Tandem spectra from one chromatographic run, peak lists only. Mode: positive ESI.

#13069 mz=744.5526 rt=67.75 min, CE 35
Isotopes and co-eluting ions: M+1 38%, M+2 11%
**Large** 604.564
**Medium** 603.747
**Small** 682.160

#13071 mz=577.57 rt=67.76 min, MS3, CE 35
**Large** 221.209; 239.002; 265.456
**Medium** 323.342

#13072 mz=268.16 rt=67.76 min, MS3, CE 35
**Large** 212.049
**Small** 252.136

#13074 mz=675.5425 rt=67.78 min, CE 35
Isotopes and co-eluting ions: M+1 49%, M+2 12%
**Large** 657.585
**Medium** 542.770; 568.549; 639.622; 642.137
**Small** 337.770; 397.009; 497.156; 605.668; 638.898

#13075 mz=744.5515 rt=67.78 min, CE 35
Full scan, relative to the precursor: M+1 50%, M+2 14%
**Large** 604.567
**Medium** 603.704
**Small** 682.596; 711.553

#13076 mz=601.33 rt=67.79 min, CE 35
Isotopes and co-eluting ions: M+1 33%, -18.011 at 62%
**Large** 545.203
**Small** 310.114; 355.275; 439.515; 485.465; 528.472; 531.526; 546.084; 561.895; 583.240

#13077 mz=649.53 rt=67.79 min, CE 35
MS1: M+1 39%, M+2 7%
**Large** 184.061; 631.072; 631.784
**Medium** 210.847; 394.058; 445.142; 459.200; 507.429; 567.491; 581.528

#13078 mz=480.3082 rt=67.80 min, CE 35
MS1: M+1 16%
**Large** 339.279
**Small** 462.194

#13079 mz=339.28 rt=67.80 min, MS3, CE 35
**Large** 247.287; 265.329
**Medium** 109.056; 120.919; 124.814; 135.168; 149.066; 195.285
**Small** 106.946; 248.428

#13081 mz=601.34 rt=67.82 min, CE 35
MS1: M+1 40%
**Large** 545.146
**Medium** 583.516; 590.102
**Small** 253.060; 357.964; 413.032; 541.481; 582.415; 589.219; 591.920

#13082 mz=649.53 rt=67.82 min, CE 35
**Large** 469.437; 608.401
**Medium** 184.207; 462.350; 621.070; 631.648
**Small** 277.340; 435.412; 455.499

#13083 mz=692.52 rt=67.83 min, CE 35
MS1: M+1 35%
**Large** 551.685
**Medium** 551.075
**Small** 525.225; 587.234; 620.589; 634.319; 656.635; 677.652

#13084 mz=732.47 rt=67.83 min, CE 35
**Large** 199.765

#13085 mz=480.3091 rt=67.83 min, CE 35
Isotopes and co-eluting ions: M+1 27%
**Large** 339.330
**Small** 462.178

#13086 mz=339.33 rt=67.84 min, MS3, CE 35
**Large** 125.039; 148.992; 181.210; 247.397
**Medium** 135.083; 163.050; 190.989; 209.354; 223.323; 265.235

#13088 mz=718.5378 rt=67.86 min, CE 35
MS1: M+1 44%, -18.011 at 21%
**Large** 577.528

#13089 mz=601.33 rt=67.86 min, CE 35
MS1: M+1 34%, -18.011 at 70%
**Large** 545.067; 583.368
**Medium** 395.194; 400.938; 496.205; 537.959; 546.254; 552.617; 564.907; 589.018

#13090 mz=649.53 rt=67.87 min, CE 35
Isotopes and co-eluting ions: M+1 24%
**Large** 184.052
**Medium** 507.390; 560.709; 603.795; 630.998; 631.703
**Small** 271.147; 425.201; 483.344; 586.136

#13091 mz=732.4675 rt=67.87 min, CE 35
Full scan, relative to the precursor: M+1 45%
**Large** 673.074
**Medium** 261.142; 468.325; 507.186; 517.814; 547.375; 614.064; 620.939; 673.840; 700.585

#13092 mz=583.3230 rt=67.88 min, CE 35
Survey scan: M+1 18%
**Large** 565.264
**Medium** 341.423
**Small** 243.254; 270.325; 379.964; 515.390; 536.693; 538.463; 547.210; 554.854

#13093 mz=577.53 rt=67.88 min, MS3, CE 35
**Large** 177.139; 239.247; 247.518; 265.354
**Medium** 221.301; 321.370; 379.166; 503.591

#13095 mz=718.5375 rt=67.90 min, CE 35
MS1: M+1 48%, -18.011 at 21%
**Large** 577.572

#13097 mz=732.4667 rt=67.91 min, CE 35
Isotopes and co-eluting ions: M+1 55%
**Large** 245.001; 503.211; 530.953; 565.084; 590.817; 593.057; 609.074; 617.702; 707.993; 715.554

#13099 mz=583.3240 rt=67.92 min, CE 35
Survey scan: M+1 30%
**Large** 565.415
**Medium** 341.301; 564.601
**Small** 326.262; 483.750; 533.219; 550.111; 561.757; 573.596; 574.624

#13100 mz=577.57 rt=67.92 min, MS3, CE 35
**Large** 238.963; 247.368; 265.403
**Medium** 266.296; 303.360; 503.634
**Small** 237.264; 251.217; 313.184; 345.285

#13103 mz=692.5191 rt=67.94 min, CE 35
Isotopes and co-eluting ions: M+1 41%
**Large** 551.629
**Small** 550.590; 616.127; 644.879; 669.058; 674.188; 675.129; 676.161

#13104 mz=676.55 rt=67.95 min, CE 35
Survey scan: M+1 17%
**Large** 245.274; 360.242; 561.240; 570.207; 606.506; 653.915; 667.138
**Medium** 263.170; 604.926; 643.381

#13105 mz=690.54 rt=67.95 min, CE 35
**Large** 549.532
**Small** 464.021; 630.318; 641.091; 672.328

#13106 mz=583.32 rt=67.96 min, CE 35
**Large** 565.381
**Medium** 507.252; 508.788; 564.773; 575.009
**Small** 257.308; 324.966; 519.522; 554.838; 573.987

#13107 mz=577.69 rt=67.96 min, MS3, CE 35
**Large** 239.133; 265.347; 503.625
**Medium** 221.253; 247.250; 257.434; 267.432; 321.286; 337.221; 521.722

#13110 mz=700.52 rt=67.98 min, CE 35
**Large** 364.265
**Small** 266.328; 337.350; 662.425; 682.718

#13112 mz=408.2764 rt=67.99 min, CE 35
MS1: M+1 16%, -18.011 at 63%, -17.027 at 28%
**Large** 390.404
**Medium** 210.208; 321.268; 327.207; 341.357; 355.393; 359.213; 399.041; 400.038
**Small** 351.195

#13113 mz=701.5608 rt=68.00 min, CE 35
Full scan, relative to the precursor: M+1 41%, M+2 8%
**Large** 364.305; 553.787; 561.383; 684.347
**Medium** 366.289; 602.321; 641.210; 653.460; 683.499; 685.333

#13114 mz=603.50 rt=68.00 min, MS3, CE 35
**Large** 265.255; 529.587
**Medium** 247.401; 483.706
**Small** 321.584; 355.584

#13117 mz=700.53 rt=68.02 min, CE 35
**Large** 364.371
**Medium** 337.244
**Small** 266.275; 514.740; 559.459; 583.191; 664.095; 670.316; 682.466; 691.364

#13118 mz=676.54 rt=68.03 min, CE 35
**Large** 360.278; 387.815; 561.097; 658.250
**Medium** 245.114; 417.497; 563.278; 607.835; 632.398; 640.340

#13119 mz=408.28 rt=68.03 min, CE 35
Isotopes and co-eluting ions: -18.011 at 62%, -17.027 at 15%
**Large** 390.306; 391.274
**Medium** 312.923; 321.276; 359.228; 364.172; 373.233; 398.990
**Small** 366.880; 393.414

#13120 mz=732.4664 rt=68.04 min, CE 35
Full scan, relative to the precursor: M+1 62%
**Large** 471.789; 499.381; 545.820; 577.732; 594.353; 627.054; 628.646; 653.401; 666.855; 705.846

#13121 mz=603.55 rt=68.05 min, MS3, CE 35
**Large** 265.419
**Medium** 246.987; 303.459; 339.202; 529.401
**Small** 314.446

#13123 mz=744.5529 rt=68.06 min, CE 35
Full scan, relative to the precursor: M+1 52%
**Large** 603.517

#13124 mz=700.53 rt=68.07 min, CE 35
**Large** 364.361
**Medium** 337.291
**Small** 362.388; 583.234; 617.725; 637.011; 651.257; 670.536; 682.582; 683.349

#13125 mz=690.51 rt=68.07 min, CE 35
**Large** 549.547
**Small** 629.352; 672.100; 678.213

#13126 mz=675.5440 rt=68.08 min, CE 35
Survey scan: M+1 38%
**Large** 589.490; 657.585
**Medium** 416.030; 417.921; 492.931; 561.203; 628.355; 649.973; 658.613; 659.427

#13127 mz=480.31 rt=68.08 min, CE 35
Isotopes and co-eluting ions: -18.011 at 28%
**Large** 339.409
**Medium** 462.273
**Small** 419.120; 463.312

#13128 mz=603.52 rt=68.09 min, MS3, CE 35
**Large** 265.345
**Medium** 247.215; 303.594; 339.359

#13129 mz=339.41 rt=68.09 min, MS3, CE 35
**Large** 121.052; 122.981; 135.043; 149.013; 152.934; 247.375; 265.211
**Medium** 111.067; 125.008; 151.142

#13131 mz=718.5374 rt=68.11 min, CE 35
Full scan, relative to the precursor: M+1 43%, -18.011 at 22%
**Large** 577.520; 578.631
**Small** 524.417; 591.093

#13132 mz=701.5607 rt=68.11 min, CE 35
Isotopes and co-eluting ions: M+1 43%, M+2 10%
**Large** 364.350
**Medium** 337.281; 365.404; 683.040; 683.928
**Small** 338.408; 461.953; 562.942; 613.504; 625.423

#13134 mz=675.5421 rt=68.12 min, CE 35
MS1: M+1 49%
**Large** 561.146; 658.773
**Medium** 245.153; 360.216; 414.045; 415.094; 545.419; 593.945; 618.241; 633.662

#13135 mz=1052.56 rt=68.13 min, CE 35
**Large** 735.445; 887.470
**Medium** 491.308; 570.357; 806.555
**Small** 562.129; 788.425; 869.266; 954.456; 1035.559

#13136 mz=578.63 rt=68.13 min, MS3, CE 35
**Large** 166.391; 247.173; 265.315
**Medium** 238.942; 266.376; 322.500
**Small** 239.837

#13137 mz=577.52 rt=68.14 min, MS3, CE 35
**Large** 265.462
**Medium** 239.003; 247.065
**Small** 257.061; 297.096; 321.334

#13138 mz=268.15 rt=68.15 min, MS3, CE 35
**Large** 212.119
**Small** 252.222

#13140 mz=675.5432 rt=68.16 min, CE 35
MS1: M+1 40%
**Large** 657.647
**Small** 411.449; 433.055; 434.298; 457.359; 574.694; 585.552; 597.845; 630.218; 638.939

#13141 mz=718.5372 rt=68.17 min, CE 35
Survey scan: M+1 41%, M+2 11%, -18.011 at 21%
**Large** 577.551; 578.620
**Medium** 707.390
**Small** 631.783; 647.796

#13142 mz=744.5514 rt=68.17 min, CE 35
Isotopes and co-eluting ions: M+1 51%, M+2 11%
**Large** 604.735
**Medium** 603.953
**Small** 570.333; 599.304; 607.052; 613.054; 663.470; 698.833

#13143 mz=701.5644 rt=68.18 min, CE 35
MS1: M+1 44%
**Large** 364.329
**Medium** 337.281; 365.187; 683.164
**Small** 579.049; 659.877; 666.218; 684.684; 689.993; 692.000

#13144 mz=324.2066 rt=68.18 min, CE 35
**Large** 268.168

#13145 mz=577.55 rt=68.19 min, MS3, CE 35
**Large** 265.259
**Medium** 239.029; 247.259; 285.430; 439.384; 503.686
**Small** 191.273; 193.358

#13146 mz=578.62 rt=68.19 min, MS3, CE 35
**Large** 265.327
**Medium** 165.009; 248.012; 266.222
**Small** 239.140; 517.385

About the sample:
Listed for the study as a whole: food metagenome, blank sample
MS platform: LTQ-FT (Thermo Fisher Scientific)
Sample: organism: food metagenome; food: Cheeses (processed)
Dataset: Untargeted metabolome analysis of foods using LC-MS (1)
